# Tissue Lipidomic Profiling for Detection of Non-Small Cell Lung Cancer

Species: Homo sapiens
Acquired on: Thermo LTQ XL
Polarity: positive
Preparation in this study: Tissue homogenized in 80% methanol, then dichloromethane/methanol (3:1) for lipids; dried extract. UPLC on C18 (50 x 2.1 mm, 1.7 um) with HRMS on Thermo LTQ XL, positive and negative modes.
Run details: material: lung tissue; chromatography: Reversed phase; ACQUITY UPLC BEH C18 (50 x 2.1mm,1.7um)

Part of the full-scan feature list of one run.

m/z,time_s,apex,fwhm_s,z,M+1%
954.7744,842,7.0e5,16,-,-
712.5717,842,6.7e5,14,-,-
366.3729,842,6.3e5,22,-,-
325.1126,842,5.3e5,8,-,-
676.6242,842,5.1e5,6,-,-
508.5446,842,4.9e5,11,-,-
303.2317,843,1.1e6,20,-,-
684.2021,843,9.4e5,13,-,-
744.5892,843,7.0e5,10,-,-
100.6940,843,5.9e5,6,-,-
645.5424,843,5.4e5,14,-,-
603.5901,843,5.1e5,16,-,-
127.0390,843,4.8e5,6,-,-
671.5766,844,2.7e6,13,1,46
621.6353,844,2.2e6,12,-,-
647.5766,844,1.7e6,10,-,-
687.5664,844,8.2e5,18,-,-
712.6059,844,8.2e5,19,-,-
179.1429,844,7.3e5,8,-,-
319.2267,844,6.8e5,12,-,-
760.2180,844,5.8e5,12,-,-
116.1435,844,5.7e5,12,-,-
828.6459,846,4.4e6,10,1,46
1026.7723,846,1.8e6,8,1,49
809.6512,846,1.0e6,12,-,-
576.5711,846,9.7e5,32,-,-
753.6419,846,9.0e5,13,-,-
271.2266,846,4.8e5,10,-,-
536.5761,847,2.3e6,12,-,-
337.2734,847,1.8e6,18,-,-
814.5591,847,1.2e6,41,-,-
721.5561,847,7.9e5,10,-,-
791.6313,847,6.7e5,15,-,-
770.7049,847,6.3e5,20,-,-
948.7845,847,5.9e5,9,-,-
668.6543,848,7.8e6,11,1,48
295.2266,848,6.6e6,11,1,23
277.2160,848,4.7e6,12,1,26
721.6217,848,1.7e6,7,-,-
1002.7512,848,1.6e6,7,1,58
824.6996,848,1.3e6,9,-,-
861.7379,848,1.0e6,20,-,-
706.6129,848,8.8e5,8,-,-
896.6350,848,8.1e5,20,-,-
298.2739,848,5.6e5,21,-,-
124.0871,848,5.4e5,5,-,-
694.6814,849,7.2e6,11,1,47
663.5709,849,6.4e6,12,1,50
906.7730,849,5.1e6,18,1,53
851.6980,849,2.6e6,12,-,-
911.7264,849,1.3e6,11,-,-
600.6072,849,1.2e6,12,-,-
685.5523,849,1.1e6,16,1,57
720.6932,849,9.7e5,27,-,-
370.3546,850,5.2e6,22,1,15
674.5839,850,3.0e6,12,1,45
960.7373,850,1.6e6,7,1,68
862.7474,850,1.5e6,19,1,47
757.7021,850,1.3e6,9,1,69
659.4062,850,8.7e5,22,-,-
904.7580,851,5.3e6,13,1,70
932.7894,851,4.6e6,15,1,63
684.6254,851,2.9e6,13,1,47
859.7261,851,1.2e6,14,-,-
909.7125,851,1.1e6,16,-,-
690.5821,851,6.8e5,8,-,-
537.5796,851,6.6e5,14,-,-
711.5664,851,5.9e5,17,-,-
973.8177,851,5.0e5,11,-,-
642.6025,853,7.8e6,8,1,53
666.6385,853,4.7e6,8,1,45
663.5317,853,2.4e6,9,1,43
599.5031,853,1.8e6,33,-,-
836.6500,853,1.3e6,7,-,-
597.4877,853,1.1e6,23,-,-
793.6732,853,9.7e5,26,-,-
1076.7873,853,8.7e5,14,-,-
956.7900,853,8.3e5,21,-,-
937.7423,853,8.0e5,16,-,-
935.7264,853,6.5e5,11,-,-
696.6260,853,5.1e5,7,-,-
625.5185,853,4.7e5,9,-,-
367.3356,854,6.7e6,22,1,34
879.7426,854,4.0e6,14,1,49
786.6324,854,2.8e6,11,-,-
341.3048,854,2.5e6,12,1,26
931.7771,854,2.4e6,19,-,-
853.7277,854,2.3e6,13,1,65
619.5269,854,1.6e6,12,-,-
860.7324,854,1.2e6,18,-,-
760.6169,854,8.4e5,8,-,-
826.7118,855,4.5e6,8,-,-
673.5922,855,1.8e6,12,-,-
888.6685,855,1.4e6,13,-,-
808.7011,855,1.4e6,9,-,-
598.5762,855,1.2e6,18,-,-
167.0127,855,9.1e5,66,-,-
680.5973,855,8.8e5,22,-,-
565.5668,855,7.6e5,24,-,-
713.5824,855,6.1e5,7,-,-
